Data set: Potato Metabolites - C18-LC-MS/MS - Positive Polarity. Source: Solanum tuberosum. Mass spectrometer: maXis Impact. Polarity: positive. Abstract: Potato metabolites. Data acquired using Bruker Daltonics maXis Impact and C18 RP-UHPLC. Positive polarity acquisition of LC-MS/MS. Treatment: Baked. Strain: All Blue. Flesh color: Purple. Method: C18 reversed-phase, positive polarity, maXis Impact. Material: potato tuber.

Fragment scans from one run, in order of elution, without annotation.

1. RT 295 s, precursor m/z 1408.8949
Very strong, over 70%: 317.064 | Strong, 30 to 70%: 933.260 771.207 | Medium, 10 to 30%: 479.115 934.264 318.067 772.209 | Weak, up to 10%: 935.267 480.117 773.213 936.270 319.069

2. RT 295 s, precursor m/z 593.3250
Very strong, over 70%: 136.074 200.101 | Strong, 30 to 70%: 129.102 271.173 155.082 129.065 | Medium, 10 to 30%: 295.162 200.135 183.110 201.104 216.128 130.106 572.279 86.098 299.168 317.068 182.078 212.102

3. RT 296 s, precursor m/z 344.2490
Very strong, over 70%: 185.162 | Strong, 30 to 70%: 86.096 | Medium, 10 to 30%: 231.166 213.157 | Weak, up to 10%: 132.098 186.165 120.077 87.100 157.168 123.045 129.101 168.131 125.108 167.148 130.084 232.171 183.124 214.160

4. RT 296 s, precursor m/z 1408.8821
Very strong, over 70%: 317.061 | Strong, 30 to 70%: 933.250 771.200 934.254 | Medium, 10 to 30%: 479.110 318.063 772.203 | Weak, up to 10%: 935.256 480.114 773.205 319.066 936.258 481.119

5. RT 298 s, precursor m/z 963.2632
Very strong, over 70%: 317.061 | Medium, 10 to 30%: 801.212 318.064 479.111 963.261 | Weak, up to 10%: 335.070 802.214 147.041 293.097 167.031 480.113 319.066 226.151 209.042 803.216 933.247

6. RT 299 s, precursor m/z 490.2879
Very strong, over 70%: 226.152 169.131 328.218 | Strong, 30 to 70%: 183.146 129.101 197.126 126.053 189.084 | Medium, 10 to 30%: 211.141 231.168 171.073 296.119 102.053 329.220 227.155 144.063 353.214 199.069

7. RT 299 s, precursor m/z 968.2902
Very strong, over 70%: 317.061 335.071 | Strong, 30 to 70%: 293.099 147.042 318.065 167.032 | Medium, 10 to 30%: 209.041 479.111 771.201 933.254 336.074 480.113 294.101 | Weak, up to 10%: 226.153 934.255 319.065 148.046 275.087

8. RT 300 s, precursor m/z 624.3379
Very strong, over 70%: 622.025 | Medium, 10 to 30%: 136.074 540.003 | Weak, up to 10%: 477.985 558.014 399.214 393.968 249.159 455.985 189.122 86.097 475.991 541.007 413.976

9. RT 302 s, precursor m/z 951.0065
Very strong, over 70%: 331.082 | Strong, 30 to 70%: 332.084 | Medium, 10 to 30%: 951.004 335.075 493.133 209.044 147.044 293.100 786.232 | Weak, up to 10%: 785.228 317.065 948.287 494.135 947.280 167.033 333.087 470.222 286.139

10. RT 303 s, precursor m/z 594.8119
Very strong, over 70%: 129.102 486.258 | Strong, 30 to 70%: 120.082 183.147 594.814 136.073 226.117 199.178 169.097 197.126 191.082 121.082 539.261 201.123 450.770 271.139 351.083 432.129

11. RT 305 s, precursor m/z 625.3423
Very strong, over 70%: 622.027 | Strong, 30 to 70%: 623.032 | Medium, 10 to 30%: 540.003 120.081 | Weak, up to 10%: 129.103 477.990 136.074 393.966 541.006 233.128 558.018 475.994 227.102 86.096 455.983 219.112 331.952 191.115

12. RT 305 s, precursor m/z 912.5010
Very strong, over 70%: 912.500 | Strong, 30 to 70%: 585.285 328.221 | Medium, 10 to 30%: 301.072 317.065 567.273 371.155 454.193 147.043 183.146 484.239 586.285 557.292 197.127 293.105 568.281 429.266 413.204

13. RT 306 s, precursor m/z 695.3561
Very strong, over 70%: 326.171 230.077 183.149 | Strong, 30 to 70%: 129.102 580.819 147.076 327.130 | Medium, 10 to 30%: 185.056 211.144 581.320 276.171 246.144 130.050 502.298 590.330 327.174 202.081 213.052

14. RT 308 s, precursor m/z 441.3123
Very strong, over 70%: 185.167 | Strong, 30 to 70%: 213.162 116.072 | Medium, 10 to 30%: 229.157 86.098 186.170 | Weak, up to 10%: 214.165 326.247 117.075 230.161

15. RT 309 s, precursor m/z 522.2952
Very strong, over 70%: 136.076 | Strong, 30 to 70%: 278.115 233.094 | Medium, 10 to 30%: 200.142 86.098 261.088 250.120 137.078 245.193 391.200 191.084 183.114 346.177 | Weak, up to 10%: 228.132 188.070 129.103 147.046 246.188

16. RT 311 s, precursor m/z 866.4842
Very strong, over 70%: 866.486 | Medium, 10 to 30%: 863.976 317.065 147.042 147.073 129.104 | Weak, up to 10%: 864.474 293.101 502.295 294.102 120.080 356.187 790.427 136.079 233.090 736.409 863.474 168.074

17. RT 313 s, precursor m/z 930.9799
Very strong, over 70%: 317.063 | Medium, 10 to 30%: 930.979 771.204 479.113 318.065 616.322 | Weak, up to 10%: 299.131 217.130 219.132 212.101 245.126 772.208 281.120 380.189 617.325 398.199 822.418 922.473

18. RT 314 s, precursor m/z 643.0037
Very strong, over 70%: 472.282 | Strong, 30 to 70%: 159.076 169.133 | Medium, 10 to 30%: 187.068 129.101 197.127 473.287 425.237 136.074 242.111 86.096 | Weak, up to 10%: 317.057 187.106 141.064 358.206 237.131 328.184 474.287

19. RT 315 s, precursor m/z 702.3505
Very strong, over 70%: 326.165 230.072 183.145 | Strong, 30 to 70%: 129.100 587.816 147.073 327.124 588.317 | Medium, 10 to 30%: 555.230 185.053 130.047 246.139 276.165 327.167 211.140 201.119 491.253 502.289

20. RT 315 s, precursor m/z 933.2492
Very strong, over 70%: 317.060 | Medium, 10 to 30%: 771.197 318.063 479.109 | Weak, up to 10%: 931.474 933.250 930.971 772.203 480.114 616.319 319.065 120.077

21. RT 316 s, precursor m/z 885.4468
Very strong, over 70%: 885.452 | Strong, 30 to 70%: 882.461 883.478 147.040 157.094 129.100 183.146 371.145 293.095 454.191 | Medium, 10 to 30%: 315.165 300.110 883.915 136.072 317.062 473.198 587.817 425.228

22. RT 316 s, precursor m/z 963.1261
Very strong, over 70%: 317.058 | Strong, 30 to 70%: 960.497 293.096 325.180 438.257 | Medium, 10 to 30%: 147.041 331.076 212.099 318.062 680.367 961.502 479.112 493.119 779.431 636.330 297.187 211.139 204.082

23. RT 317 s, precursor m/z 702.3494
Very strong, over 70%: 326.165 230.073 129.099 | Strong, 30 to 70%: 183.145 147.073 587.815 327.123 | Medium, 10 to 30%: 588.318 502.286 130.047 185.052 555.229 491.252 276.165 327.165 202.077 201.120 316.144

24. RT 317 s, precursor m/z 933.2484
Very strong, over 70%: 317.060 | Medium, 10 to 30%: 318.062 771.198 479.108 | Weak, up to 10%: 933.249 772.201 931.470 930.968 480.111 319.066

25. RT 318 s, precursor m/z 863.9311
Very strong, over 70%: 863.928 | Strong, 30 to 70%: 855.420 317.061 147.040 | Medium, 10 to 30%: 391.191 183.145 200.132 471.213 110.071 230.072 278.109 171.105 229.117 855.932 129.098 215.103 295.160 253.125

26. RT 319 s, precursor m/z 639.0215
Very strong, over 70%: 129.100 222.110 456.242 293.182 | Strong, 30 to 70%: 474.255 185.126 457.237 | Medium, 10 to 30%: 298.211 157.131 86.097 276.166 147.073 590.323 326.168 475.256 358.166 207.108 183.147

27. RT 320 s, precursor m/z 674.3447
Very strong, over 70%: 169.096 433.204 136.074 | Strong, 30 to 70%: 344.157 141.101 362.167 332.159 415.192 233.125 200.101 187.142 147.075 261.120 546.286 518.292 215.137 | Medium, 10 to 30%: 606.344 528.274

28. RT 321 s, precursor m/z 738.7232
Very strong, over 70%: 472.283 | Medium, 10 to 30%: 473.286 300.117 197.126 183.147 129.101 425.236 169.133 254.158 | Weak, up to 10%: 472.201 454.191 704.366 274.100 211.143 203.064 371.152 185.092 157.096

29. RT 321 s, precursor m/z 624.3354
Very strong, over 70%: 622.026 | Strong, 30 to 70%: 253.117 166.085 | Medium, 10 to 30%: 185.164 120.080 326.168 570.319 187.106 129.101 540.003 207.111 448.244 358.169 183.149 213.159 | Weak, up to 10%: 254.119 341.143 571.322

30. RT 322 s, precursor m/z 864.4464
Very strong, over 70%: 213.158 701.829 | Strong, 30 to 70%: 702.332 185.164 227.101 758.374 | Medium, 10 to 30%: 326.168 864.445 758.869 199.106 556.315 702.830 214.160 326.241 799.398 385.253 175.118 228.103

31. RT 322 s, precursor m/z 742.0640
Very strong, over 70%: 472.284 | Medium, 10 to 30%: 473.287 129.101 742.060 263.139 183.148 300.118 185.091 169.134 282.107 425.234 211.143 197.127 | Weak, up to 10%: 229.116 136.073 182.076 371.151 254.158

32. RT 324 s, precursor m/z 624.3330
Very strong, over 70%: 622.022 | Medium, 10 to 30%: 540.000 | Weak, up to 10%: 477.980 253.115 475.988 166.084 393.966 558.009 120.079 413.973 185.164 455.980 415.967 129.100 540.998 331.949 457.972

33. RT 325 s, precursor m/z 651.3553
Very strong, over 70%: 129.101 452.229 | Strong, 30 to 70%: 136.074 147.043 227.101 86.096 183.148 562.293 183.114 228.133 173.092 184.147 213.161 203.117 | Medium, 10 to 30%: 157.130 120.078 215.138 438.237

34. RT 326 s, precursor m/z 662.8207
Very strong, over 70%: 263.137 | Strong, 30 to 70%: 173.127 | Medium, 10 to 30%: 264.139 201.121 | Weak, up to 10%: 230.076 120.080 129.101 430.192 174.131 166.085 240.130 602.234 373.170 244.128 559.232 359.119 110.070 253.117

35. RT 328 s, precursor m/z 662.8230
Very strong, over 70%: 263.137 | Strong, 30 to 70%: 173.126 129.102 136.074 159.091 | Medium, 10 to 30%: 201.123 226.117 264.140 258.145 183.111 189.090 120.078 207.114 174.131 185.089 263.100 359.115 231.097

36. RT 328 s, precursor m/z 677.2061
Very strong, over 70%: 147.043 | Strong, 30 to 70%: 263.138 293.100 | Medium, 10 to 30%: 129.101 148.047 136.075 223.058 | Weak, up to 10%: 213.088 264.139 111.044 120.079 201.120 199.104 226.118 294.106 169.049 229.155 159.088

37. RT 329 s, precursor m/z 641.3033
Very strong, over 70%: 263.138 | Medium, 10 to 30%: 143.117 264.142 129.101 | Weak, up to 10%: 171.112 589.210 244.128 226.118 120.081 341.144 346.087 359.154 231.061 474.184 516.192 209.091 84.081 286.140

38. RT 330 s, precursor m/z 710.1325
Very strong, over 70%: 263.138 | Strong, 30 to 70%: 110.071 377.702 177.055 | Medium, 10 to 30%: 363.705 543.307 300.119 86.097 543.810 197.127 434.245 201.122 203.066 264.141 129.101 173.127 425.239 169.133

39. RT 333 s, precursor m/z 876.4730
Very strong, over 70%: 876.473 | Weak, up to 10%: 120.081 211.143 809.427 217.080 197.166 874.454 229.113 335.195 531.267 136.075 357.215 640.380 183.150 329.184 497.241 169.095 647.361

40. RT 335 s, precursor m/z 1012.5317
Very strong, over 70%: 1012.529 | Strong, 30 to 70%: 881.432 457.203 556.332 326.171 425.240 782.367 | Medium, 10 to 30%: 343.156 557.333 1010.446 440.212 783.371 882.436 865.420 650.299 327.172 183.150 159.091

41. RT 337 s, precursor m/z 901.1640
Very strong, over 70%: 213.160 577.374 | Strong, 30 to 70%: 185.163 578.374 | Medium, 10 to 30%: 792.752 326.171 227.102 792.408 397.310 211.147 326.242 793.084 901.154 764.948 85.030 830.776 575.354 253.196

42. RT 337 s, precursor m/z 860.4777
Very strong, over 70%: 860.475 | Strong, 30 to 70%: 129.101 | Medium, 10 to 30%: 136.074 201.121 199.109 228.135 120.080 317.070 857.470 509.143 159.083 175.119 856.965 86.094 211.143 569.257 697.303 714.373

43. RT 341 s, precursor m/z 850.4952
Very strong, over 70%: 850.494 | Weak, up to 10%: 848.485 129.103 120.079 84.084 183.147

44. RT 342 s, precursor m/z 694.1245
Very strong, over 70%: 136.076 183.115 692.433 201.124 | Strong, 30 to 70%: 120.081 159.091 398.340 183.152 217.133 129.101 279.168 304.131 493.227 242.145 227.076 173.086 612.017 231.063

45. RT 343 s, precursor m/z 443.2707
Very strong, over 70%: 398.342 | Strong, 30 to 70%: 399.345 | Weak, up to 10%: 400.348 85.029 129.054

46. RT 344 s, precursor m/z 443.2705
Very strong, over 70%: 398.342 | Strong, 30 to 70%: 399.344 | Weak, up to 10%: 400.353 85.028 129.054

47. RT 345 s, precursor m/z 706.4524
Very strong, over 70%: 706.452 | Weak, up to 10%: 560.388

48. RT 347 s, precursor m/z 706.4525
Very strong, over 70%: 706.452 | Weak, up to 10%: 263.137 136.073 704.431 86.099 217.137 227.100 264.147 215.128

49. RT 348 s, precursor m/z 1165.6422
Very strong, over 70%: 852.509 | Strong, 30 to 70%: 853.512 | Medium, 10 to 30%: 163.058 854.515 | Weak, up to 10%: 1161.506 855.513 325.109 954.977 120.081 501.190 182.084 290.075 847.458 868.474 227.202 713.877 482.215 719.441

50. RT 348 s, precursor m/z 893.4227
Very strong, over 70%: 227.200 163.060 145.049 | Strong, 30 to 70%: 325.113 | Medium, 10 to 30%: 209.190 228.204 127.039 191.178 289.093 97.029 | Weak, up to 10%: 326.116 146.052 85.029 245.212 164.063 852.505 853.516 210.193

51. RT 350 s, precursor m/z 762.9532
Very strong, over 70%: 252.134 270.144 173.128 | Strong, 30 to 70%: 514.322 245.183 187.145 215.138 201.124 169.097 | Medium, 10 to 30%: 640.866 631.857 86.099 515.324 365.215 129.103 496.310 632.363 688.411

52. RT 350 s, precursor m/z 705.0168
Very strong, over 70%: 263.139 | Strong, 30 to 70%: 136.075 | Medium, 10 to 30%: 129.102 264.142 84.083 173.125 201.122 139.083 120.082 244.130 | Weak, up to 10%: 391.190 399.260 235.111 186.126 341.148 237.134 183.149 166.085

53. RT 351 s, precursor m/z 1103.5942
Very strong, over 70%: 1103.591 | Weak, up to 10%: 1099.060 1099.557 129.101 1100.060 1100.549 197.126 425.238 567.357 186.075 1094.085 453.162 169.131 204.086 186.122 263.136 913.441 317.060

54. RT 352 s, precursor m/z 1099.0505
Very strong, over 70%: 1099.050 | Strong, 30 to 70%: 454.165 921.006 524.194 453.162 317.068 204.087 145.051 163.058 425.247 | Medium, 10 to 30%: 138.055 84.083 1094.567 1081.664 429.264 671.263 921.488 333.093

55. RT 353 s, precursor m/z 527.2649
Very strong, over 70%: 120.081 | Strong, 30 to 70%: 166.086 173.128 110.071 | Medium, 10 to 30%: 217.133 253.093 245.129 338.181 | Weak, up to 10%: 368.120 121.084 128.106 414.187 320.171 129.101 181.110 422.202 138.126 470.730

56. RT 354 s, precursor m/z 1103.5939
Very strong, over 70%: 1103.590 | Medium, 10 to 30%: 186.127 169.134 | Weak, up to 10%: 204.086 1095.106 199.114 425.239 147.048 942.516 567.357 197.128 299.173 185.090 971.528 129.101 405.169 1089.090 163.058

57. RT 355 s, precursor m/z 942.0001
Very strong, over 70%: 938.510 939.514 | Medium, 10 to 30%: 942.001 | Weak, up to 10%: 129.102 894.519 895.521 218.149 245.127 896.526 169.130 344.196 201.123 173.127 821.488 703.861 359.123 380.332 217.132

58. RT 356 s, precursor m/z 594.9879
Very strong, over 70%: 217.132 129.103 245.127 | Strong, 30 to 70%: 120.080 218.147 344.193 491.263 136.075 345.190 110.071 470.267 99.098 201.123 | Medium, 10 to 30%: 219.150 246.131 425.198 244.133 197.165

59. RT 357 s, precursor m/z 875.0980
Very strong, over 70%: 867.927 259.092 818.386 412.265 | Strong, 30 to 70%: 186.087 818.886 696.325 868.949 241.080 341.230 704.303 761.859 258.108 315.126 167.081 696.830 277.102 762.362

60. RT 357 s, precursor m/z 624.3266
Very strong, over 70%: 622.029 | Medium, 10 to 30%: 540.006 | Weak, up to 10%: 173.128 245.129 129.101 477.988 217.134 344.195 558.015 393.970 120.080 218.147 475.993 541.006 413.977 455.985 491.265 201.121

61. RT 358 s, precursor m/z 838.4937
Very strong, over 70%: 838.493 | Weak, up to 10%: 136.077 201.126 300.154 129.101 183.112 102.057 201.085 354.161 197.127 231.099 186.121 297.182 243.135 245.120 95.089 121.056 400.220

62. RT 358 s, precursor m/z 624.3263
Very strong, over 70%: 622.029 | Medium, 10 to 30%: 540.005 | Weak, up to 10%: 173.128 558.016 477.990 475.991 245.128 393.970 217.135 129.101 455.986 120.080 331.955 413.976 541.011 344.196 218.146 415.973

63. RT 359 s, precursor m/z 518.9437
Very strong, over 70%: 129.101 217.132 | Strong, 30 to 70%: 245.127 219.149 344.196 120.080 218.149 247.147 84.082 | Medium, 10 to 30%: 226.117 474.177 244.133 491.272 199.107 233.162 185.057 201.123 209.094

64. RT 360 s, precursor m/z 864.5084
Very strong, over 70%: 864.509 | Weak, up to 10%: 136.076 187.147 116.069 131.082 86.097 187.115 171.115 129.101 261.026 215.139 358.240 203.102 132.103 171.077 213.155 707.888 199.105

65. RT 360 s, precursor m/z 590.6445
Very strong, over 70%: 129.102 120.080 | Strong, 30 to 70%: 218.147 217.135 365.108 110.074 245.125 226.118 344.193 247.144 187.108 136.076 491.262 | Medium, 10 to 30%: 233.166 159.112 201.125 305.087 310.083

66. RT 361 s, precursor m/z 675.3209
Very strong, over 70%: 233.153 297.184 | Strong, 30 to 70%: 315.195 159.117 287.197 187.113 129.101 161.095 | Medium, 10 to 30%: 215.140 234.156 185.127 205.120 201.125 279.171 298.190 187.145 147.116 149.098

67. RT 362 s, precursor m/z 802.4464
Very strong, over 70%: 802.448 | Strong, 30 to 70%: 213.160 | Medium, 10 to 30%: 514.366 185.165 227.105 326.168 279.232 136.075 199.107 211.140 201.121 229.118 515.373 183.150 237.218 | Weak, up to 10%: 251.102 534.297 159.090

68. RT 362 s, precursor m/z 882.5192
Very strong, over 70%: 882.518 | Weak, up to 10%: 880.496 136.073 218.151 129.104 245.128 199.115 120.083 163.054 420.238 786.377 218.130 866.981 86.097 695.347 187.113 273.080 575.231

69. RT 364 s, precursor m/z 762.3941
Very strong, over 70%: 157.134 245.128 | Strong, 30 to 70%: 185.130 344.195 217.134 736.438 | Medium, 10 to 30%: 737.440 360.102 393.249 120.080 215.138 227.066 246.178 86.096 492.319 129.102 147.113 246.132

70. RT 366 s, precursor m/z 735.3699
Very strong, over 70%: 245.128 217.133 | Strong, 30 to 70%: 265.153 344.196 509.276 | Medium, 10 to 30%: 166.086 120.079 246.131 329.146 214.119 510.276 529.762 701.308 504.278 247.144 86.098 458.187 345.198

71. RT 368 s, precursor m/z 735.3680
Very strong, over 70%: 245.128 217.132 | Strong, 30 to 70%: 120.082 509.276 344.192 265.153 129.104 166.085 329.147 529.755 | Medium, 10 to 30%: 219.148 136.075 157.132 430.199 201.121 515.758 182.082 510.274

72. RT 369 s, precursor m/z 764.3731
Very strong, over 70%: 245.129 217.133 | Strong, 30 to 70%: 344.196 509.275 265.154 143.117 | Medium, 10 to 30%: 120.080 166.086 171.113 246.132 558.763 759.315 219.148 129.101 247.142 316.202 510.277 218.137

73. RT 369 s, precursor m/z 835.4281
Very strong, over 70%: 245.128 | Strong, 30 to 70%: 509.274 217.133 265.155 201.123 344.197 | Medium, 10 to 30%: 173.127 120.080 246.133 510.276 282.179 573.274 183.113 559.280 166.086 218.136 703.850 752.889

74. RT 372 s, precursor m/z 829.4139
Very strong, over 70%: 245.129 217.132 | Strong, 30 to 70%: 344.196 509.274 510.280 201.123 265.153 129.101 | Medium, 10 to 30%: 120.080 183.113 166.085 246.135 173.129 116.069 247.140 218.134 219.145 345.206
